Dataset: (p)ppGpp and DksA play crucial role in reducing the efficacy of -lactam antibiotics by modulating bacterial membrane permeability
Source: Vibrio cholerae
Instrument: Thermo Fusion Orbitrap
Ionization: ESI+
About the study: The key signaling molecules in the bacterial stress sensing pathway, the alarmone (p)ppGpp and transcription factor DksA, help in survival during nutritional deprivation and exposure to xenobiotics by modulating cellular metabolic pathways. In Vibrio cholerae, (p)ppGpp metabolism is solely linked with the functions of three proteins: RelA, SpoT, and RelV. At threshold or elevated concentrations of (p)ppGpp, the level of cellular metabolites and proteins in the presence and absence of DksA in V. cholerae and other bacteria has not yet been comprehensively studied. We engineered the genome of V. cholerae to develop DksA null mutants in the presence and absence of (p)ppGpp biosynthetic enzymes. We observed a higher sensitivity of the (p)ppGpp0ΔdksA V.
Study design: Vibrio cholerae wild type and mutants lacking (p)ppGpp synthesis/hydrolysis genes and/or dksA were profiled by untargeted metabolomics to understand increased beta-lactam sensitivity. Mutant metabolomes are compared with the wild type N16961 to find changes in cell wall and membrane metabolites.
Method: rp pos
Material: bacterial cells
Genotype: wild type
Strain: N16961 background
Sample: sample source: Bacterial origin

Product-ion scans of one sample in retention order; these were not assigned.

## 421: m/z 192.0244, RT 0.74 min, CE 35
59.0495	85
61.9608	60
62.9820	100
174.0151	79
189.2375	55
192.0251	86

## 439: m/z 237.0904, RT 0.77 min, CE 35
56.0497	100
73.0472	55
81.0706	33
172.1480	41
217.1059	35
223.0644	79

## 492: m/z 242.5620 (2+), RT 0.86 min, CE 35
57.0701	5
58.9953	9
74.0065	26
76.0220	67
76.0398	100
84.0449	29
85.0400	7
95.0858	5
116.0173	19
130.0506	22
131.0456	8
131.9942	5
142.0326	9
144.0119	10
160.0066	5
162.0227	37
177.0335	12
179.0494	43
233.0599	13
235.0214	15
308.0923	38
309.0958	5

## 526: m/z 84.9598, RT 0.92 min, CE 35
50.6809	98
69.9349	100
76.8909	90

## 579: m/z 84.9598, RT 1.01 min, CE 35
53.9773	76
58.8154	94
59.3845	88
61.4218	91
67.0545	100

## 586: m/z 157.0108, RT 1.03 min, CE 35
61.0111	7
63.9982	15
69.0703	2
79.0218	100

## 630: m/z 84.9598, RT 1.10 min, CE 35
54.1118	56
56.9650	63
66.6591	56
67.0545	100
67.5833	67
70.2916	54
70.4027	56
73.5023	53

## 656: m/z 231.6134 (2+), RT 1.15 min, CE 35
55.0545	5
57.0702	4
70.0656	4
72.0811	4
82.0656	59
84.0448	12
84.0811	7
90.0554	9
128.0712	100
129.0745	7
130.0503	7
153.1027	9
173.0925	14
173.5342	4
184.9700	4
188.9255	6
191.1037	5
199.1086	27
239.1036	7
244.1301	8
262.1413	26
302.1362	11

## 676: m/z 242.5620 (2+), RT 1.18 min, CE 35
57.0703	6
58.9953	7
62.2195	6
74.0063	37
76.0220	72
76.0398	100
84.0449	26
95.0861	8
102.7400	6
116.0168	19
130.0506	27
131.0456	10
131.9940	6
142.0327	12
144.0120	8
162.0227	44
177.0336	13
179.0493	41
233.0601	21
235.0215	15
308.0924	54
483.3076	7

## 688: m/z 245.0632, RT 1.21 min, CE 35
55.9343	4
70.0655	7
112.0511	7
125.0580	4
138.0050	4
235.2587	5
240.2567	5
245.0642	100

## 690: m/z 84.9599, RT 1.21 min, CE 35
57.0340	86
63.0555	95
80.9318	100

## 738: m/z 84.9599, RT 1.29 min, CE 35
56.9650	91
63.8903	79
74.0058	100

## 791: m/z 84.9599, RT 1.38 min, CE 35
56.9650	57
67.0546	100
74.9611	51

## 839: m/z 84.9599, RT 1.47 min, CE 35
59.8924	91
66.9794	98
67.0546	94
67.9587	100

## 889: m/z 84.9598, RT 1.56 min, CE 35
54.8992	66
57.0703	100
67.0546	79

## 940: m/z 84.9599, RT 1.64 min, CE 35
56.9651	100
67.0546	98

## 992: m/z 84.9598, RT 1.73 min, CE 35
52.4069	66
54.5354	60
55.5883	67
56.9034	64
67.0545	100
67.1486	73
69.2987	69

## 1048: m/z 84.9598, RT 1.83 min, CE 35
61.1298	55
65.7838	58
66.9482	55
67.0545	100
71.2926	56
75.4335	54

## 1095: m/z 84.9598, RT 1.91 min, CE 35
56.9650	100
67.0545	100
74.0288	93

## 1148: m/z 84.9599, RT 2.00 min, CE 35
56.9651	88
67.0546	100
77.0469	58

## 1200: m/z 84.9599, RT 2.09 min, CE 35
56.1479	74
56.9650	100
57.1810	82
60.2855	85
62.4842	86
72.1807	76
76.2853	71
77.3684	76

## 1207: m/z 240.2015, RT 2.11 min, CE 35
65.0819	55
89.0037	58
128.0398	65
141.9659	65
240.2032	100

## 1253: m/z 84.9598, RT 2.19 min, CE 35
56.9650	79
59.9052	44
67.0547	100
77.9129	56

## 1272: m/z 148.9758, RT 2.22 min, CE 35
54.9472	4
56.9652	16
60.9868	6
65.0389	3
78.9977	14
79.0000	4
84.9603	100
88.9527	5
92.0088	3
97.0082	27
102.9706	9
106.9925	5
111.0239	14
121.0289	3
125.0031	6

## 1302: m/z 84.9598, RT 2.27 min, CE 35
56.4745	94
64.2080	88
73.7105	100
80.2582	90

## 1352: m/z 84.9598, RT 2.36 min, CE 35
56.9651	100
67.0546	69

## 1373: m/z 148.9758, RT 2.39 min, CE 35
56.9652	23
60.9868	4
65.0388	5
66.9648	2
78.9976	12
84.9602	100
88.9526	2
93.0132	4
97.0081	30
102.9710	5
106.9925	6
111.0239	17
121.0083	3
121.0293	3
125.0029	9
139.0182	3

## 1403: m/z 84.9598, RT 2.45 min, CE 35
51.0634	58
51.9972	67
67.0546	100
73.9809	59

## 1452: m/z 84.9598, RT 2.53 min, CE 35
56.9418	75
56.9650	93
67.0545	100

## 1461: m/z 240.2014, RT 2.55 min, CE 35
52.3715	65
53.7552	74
67.6980	68
83.4082	67
188.3450	72
189.1340	69
213.1022	73
240.2027	100

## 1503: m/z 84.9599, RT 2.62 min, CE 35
56.8445	41
67.0546	100
67.3995	37
67.6348	41

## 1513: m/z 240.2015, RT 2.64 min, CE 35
78.0483	97
142.1037	90
222.0850	100
240.2021	97

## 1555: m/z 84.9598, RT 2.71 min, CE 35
61.3080	42
62.1530	46
63.1499	40
67.0547	100

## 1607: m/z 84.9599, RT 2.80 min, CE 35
61.8858	83
62.1408	78
65.8197	96
67.0546	92
69.6099	89
74.1096	91
77.7380	100

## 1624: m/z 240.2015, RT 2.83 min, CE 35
82.9351	84
106.1390	85
161.8762	86
205.9286	95
240.2027	100

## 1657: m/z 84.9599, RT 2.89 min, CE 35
56.9650	100
67.0545	88
76.0876	92

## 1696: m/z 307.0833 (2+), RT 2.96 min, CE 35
56.0497	4
76.0220	8
76.0398	16
84.0449	100
85.0400	4
85.0482	3
130.0505	72
131.0456	8
140.0170	5
142.0503	5
162.0228	8
177.0336	23
179.0493	11
185.0387	9
199.0724	3
211.0213	4
231.0445	31
235.0216	14
243.0444	10
245.0600	4
257.0782	8
355.0759	20

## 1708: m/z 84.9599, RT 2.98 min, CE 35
51.5812	55
56.3198	57
56.5017	58
56.9651	100
58.8689	60
62.3863	60
67.0545	88
74.4985	59

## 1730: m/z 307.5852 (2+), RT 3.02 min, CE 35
76.0221	6
76.0398	16
84.0449	100
85.0400	4
85.0481	4
130.0505	72
131.0457	9
131.0536	4
140.0170	5
149.0237	4
162.0228	7
177.0336	18
179.0493	10
185.0390	7
209.0056	4
211.0214	4
231.0444	28
235.0214	13
243.0446	11
257.0779	7
355.0757	19
409.0865	3

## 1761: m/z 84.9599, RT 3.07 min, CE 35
56.9651	60
67.0546	100

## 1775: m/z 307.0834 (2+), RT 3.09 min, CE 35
76.0221	7
76.0398	17
84.0449	100
85.0400	4
130.0505	69
131.0458	9
140.0168	5
142.0326	3
142.0505	3
149.0238	3
162.0226	10
177.0337	20
179.0491	11
185.0385	8
199.0721	3
209.0056	4
231.0444	29
233.0601	3
235.0215	12
243.0444	9
257.0776	7
355.0759	20

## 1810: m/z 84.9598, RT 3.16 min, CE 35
56.9651	64
67.0546	100

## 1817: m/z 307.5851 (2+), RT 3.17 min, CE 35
76.0220	7
76.0398	15
84.0450	100
85.0401	4
85.0482	4
130.0506	62
131.0458	9
131.9942	3
140.0171	4
162.0227	9
177.0336	20
179.0494	10
185.0387	6
199.0726	4
209.0064	4
211.0217	4
231.0446	28
235.0217	12
243.0449	8
257.0783	8
275.5684	4
355.0757	18

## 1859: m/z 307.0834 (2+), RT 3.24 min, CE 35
76.0218	6
76.0398	16
84.0449	100
130.0505	64
131.0458	10
140.0169	5
142.0506	4
149.0240	7
162.0228	8
173.5482	4
177.0337	22
179.0493	10
185.0387	7
199.0719	4
209.0054	4
211.0212	4
231.0444	29
233.0597	4
235.0214	14
243.0443	9
257.0782	8
355.0755	18

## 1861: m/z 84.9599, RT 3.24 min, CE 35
56.9651	56
64.0641	52
65.9138	48
67.0546	100
68.0311	48
75.1003	46

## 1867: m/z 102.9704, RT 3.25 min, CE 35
56.9652	100
74.0603	21
84.9599	70
85.0287	31

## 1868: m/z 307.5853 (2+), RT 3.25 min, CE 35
76.0219	7
76.0399	21
84.0449	100
85.0400	5
85.0480	6
130.0505	65
131.0458	10
140.0168	4
142.0326	5
149.0238	7
162.0225	9
177.0336	20
179.0490	9
185.0386	7
199.0723	5
211.0722	4
231.0444	27
235.0215	8
243.0447	12
257.0779	7
355.0760	16
409.0867	5

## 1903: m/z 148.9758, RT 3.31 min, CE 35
56.9652	18
60.9868	6
65.0388	3
70.9422	4
78.9975	18
84.9602	100
86.9627	3
86.9654	3
88.9525	3
93.0130	3
97.0082	29
102.9710	6
106.9924	8
111.0238	18
125.0029	11
139.0193	3

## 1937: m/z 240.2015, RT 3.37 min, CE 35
56.9130	55
58.6492	58
77.7663	60
87.3909	54
93.6391	62
177.4519	59
211.4711	64
240.2025	100

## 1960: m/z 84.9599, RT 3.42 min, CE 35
67.0546	100
73.5307	68

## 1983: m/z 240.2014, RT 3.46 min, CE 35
54.0676	95
85.9691	84
144.8131	79
213.8447	100

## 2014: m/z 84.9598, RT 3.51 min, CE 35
56.9651	61
67.0546	100
77.9459	53

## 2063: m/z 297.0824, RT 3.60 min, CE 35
73.0474	74
91.0577	46
106.9341	10
198.9305	11
225.0438	28
265.0203	16
267.0004	96
281.0521	84
283.0316	100

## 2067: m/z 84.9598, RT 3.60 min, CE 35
56.9650	100
57.5469	60
63.5650	61
67.0545	74
67.5387	57
69.6935	58

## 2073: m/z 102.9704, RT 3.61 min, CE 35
56.0499	27
56.9650	100
74.0603	25
84.9601	85

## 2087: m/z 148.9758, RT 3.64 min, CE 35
54.9472	4
56.9652	20
60.9868	8
78.9976	15
81.8758	2
84.9602	100
88.9526	3
93.0130	3
93.0704	4
97.0082	30
100.0508	2
102.9707	8
106.9923	8
111.0237	20
121.0080	3
125.0030	9

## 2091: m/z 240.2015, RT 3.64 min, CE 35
64.9432	72
88.0736	61
120.0546	68
184.9623	100
240.2025	77

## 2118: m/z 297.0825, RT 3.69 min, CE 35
73.0473	58
91.0576	26
112.9923	8
115.9480	8
116.9136	7
158.0833	8
211.9923	8
212.8403	8
225.0440	22
265.0199	13
267.0000	59
281.0520	79
283.0320	100

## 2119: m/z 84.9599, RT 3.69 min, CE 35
56.9651	96
67.0546	100

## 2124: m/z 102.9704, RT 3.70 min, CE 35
56.9651	100
64.0267	32
70.0571	30
73.8758	30
74.0605	30
84.9602	70
